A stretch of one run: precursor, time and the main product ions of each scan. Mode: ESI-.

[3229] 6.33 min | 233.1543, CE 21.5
<peaks>
55.039   1%
83.049   2%
85.988   2%
183.915   2%
188.941   2%
230.054   2%
233.154   100%
</peaks>

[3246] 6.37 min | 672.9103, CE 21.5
<peaks>
50.528   28%
53.867   25%
71.121   25%
71.129   100%
71.132   74%
78.401   26%
82.025   31%
92.787   31%
98.339   26%
102.644   26%
</peaks>

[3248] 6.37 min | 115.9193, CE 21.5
<peaks>
99.924   10%
115.919   100%
</peaks>

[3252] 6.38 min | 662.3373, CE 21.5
<peaks>
100.932   25%
115.919   61%
158.974   100%
169.926   10%
227.976   11%
296.882   10%
381.174   57%
</peaks>

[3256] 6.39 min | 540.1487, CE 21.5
<peaks>
99.924   78%
156.958   14%
199.850   75%
200.858   100%
233.144   12%
258.900   16%
341.166   11%
348.918   14%
381.129   12%
381.173   52%
451.921   12%
453.076   13%
454.125   12%
</peaks>

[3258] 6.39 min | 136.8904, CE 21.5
<peaks>
69.900   4%
93.033   16%
93.044   9%
107.081   4%
136.890   100%
</peaks>

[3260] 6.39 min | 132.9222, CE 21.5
<peaks>
100.932   5%
115.919   100%
116.919   4%
132.922   21%
</peaks>

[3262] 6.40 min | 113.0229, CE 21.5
<peaks>
68.994   100%
</peaks>

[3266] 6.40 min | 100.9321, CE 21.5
<peaks>
83.929   1%
100.932   100%
</peaks>

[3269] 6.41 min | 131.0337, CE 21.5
<peaks>
70.949   24%
70.953   14%
87.044   21%
98.937   10%
99.924   100%
113.086   8%
113.925   99%
131.033   8%
</peaks>

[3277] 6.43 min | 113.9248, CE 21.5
<peaks>
68.994   61%
69.998   60%
97.930   9%
113.925   100%
</peaks>

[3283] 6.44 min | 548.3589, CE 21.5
<peaks>
50.943   79%
51.040   73%
73.972   91%
102.972   81%
258.319   82%
339.767   100%
451.884   95%
</peaks>

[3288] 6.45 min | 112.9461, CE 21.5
<peaks>
68.994   100%
</peaks>

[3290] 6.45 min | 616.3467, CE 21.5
<peaks>
59.968   9%
68.994   15%
112.984   100%
122.942   10%
162.056   9%
162.070   11%
242.985   10%
348.080   9%
472.356   12%
</peaks>

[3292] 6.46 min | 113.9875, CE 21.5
<peaks>
68.994   100%
69.998   83%
97.930   17%
113.988   21%
</peaks>

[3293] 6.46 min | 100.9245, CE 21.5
<peaks>
83.930   1%
100.924   100%
</peaks>

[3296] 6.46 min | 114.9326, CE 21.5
<peaks>
68.994   20%
97.930   10%
99.924   58%
114.933   100%
</peaks>

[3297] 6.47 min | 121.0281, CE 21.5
<peaks>
53.073   3%
55.923   4%
84.053   4%
94.028   4%
121.028   100%
</peaks>

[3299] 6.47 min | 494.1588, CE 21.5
<peaks>
51.767   12%
66.549   13%
71.124   16%
71.130   50%
71.133   23%
72.366   15%
73.328   13%
75.054   12%
79.786   15%
212.910   100%
323.471   16%
362.536   18%
381.174   94%
458.627   13%
</peaks>

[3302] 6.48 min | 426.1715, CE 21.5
<peaks>
99.924   59%
100.932   16%
115.919   41%
116.927   6%
144.922   48%
381.174   100%
</peaks>

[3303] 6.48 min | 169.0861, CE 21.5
<peaks>
105.056   12%
125.096   100%
164.055   13%
169.086   40%
</peaks>

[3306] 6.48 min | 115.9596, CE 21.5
<peaks>
99.924   100%
115.959   6%
</peaks>

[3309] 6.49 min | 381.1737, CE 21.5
<peaks>
50.938   1%
99.924   1%
115.918   1%
116.927   5%
257.878   1%
267.108   1%
281.193   1%
337.183   1%
363.714   1%
381.173   100%
</peaks>

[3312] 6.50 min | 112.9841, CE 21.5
<peaks>
68.994   100%
112.984   11%
</peaks>

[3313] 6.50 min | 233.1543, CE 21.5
<peaks>
154.130   2%
188.942   3%
203.051   2%
218.887   2%
233.154   100%
</peaks>

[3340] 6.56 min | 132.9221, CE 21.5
<peaks>
100.932   7%
115.919   100%
116.919   4%
132.922   20%
</peaks>

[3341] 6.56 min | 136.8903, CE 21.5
<peaks>
93.033   15%
93.044   8%
104.916   4%
136.890   100%
</peaks>

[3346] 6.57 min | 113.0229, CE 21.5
<peaks>
68.994   100%
</peaks>

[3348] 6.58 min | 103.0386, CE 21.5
<peaks>
52.977   9%
57.033   50%
57.894   9%
99.924   13%
100.925   100%
103.038   18%
</peaks>

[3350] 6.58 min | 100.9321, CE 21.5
<peaks>
83.930   1%
100.932   100%
</peaks>

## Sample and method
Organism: Solanum lycopersicum
MS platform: Thermo Q Exactive Plus Orbitrap
Study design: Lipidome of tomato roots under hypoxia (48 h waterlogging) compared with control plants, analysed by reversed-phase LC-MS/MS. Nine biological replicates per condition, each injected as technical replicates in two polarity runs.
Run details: strain: Moneymaker; material: roots; treatment: hypoxia (48 h waterlogging); method: C30 reversed phase, negative mode; extract: isopropanol/chloroform/methanol lipid extraction
Dataset: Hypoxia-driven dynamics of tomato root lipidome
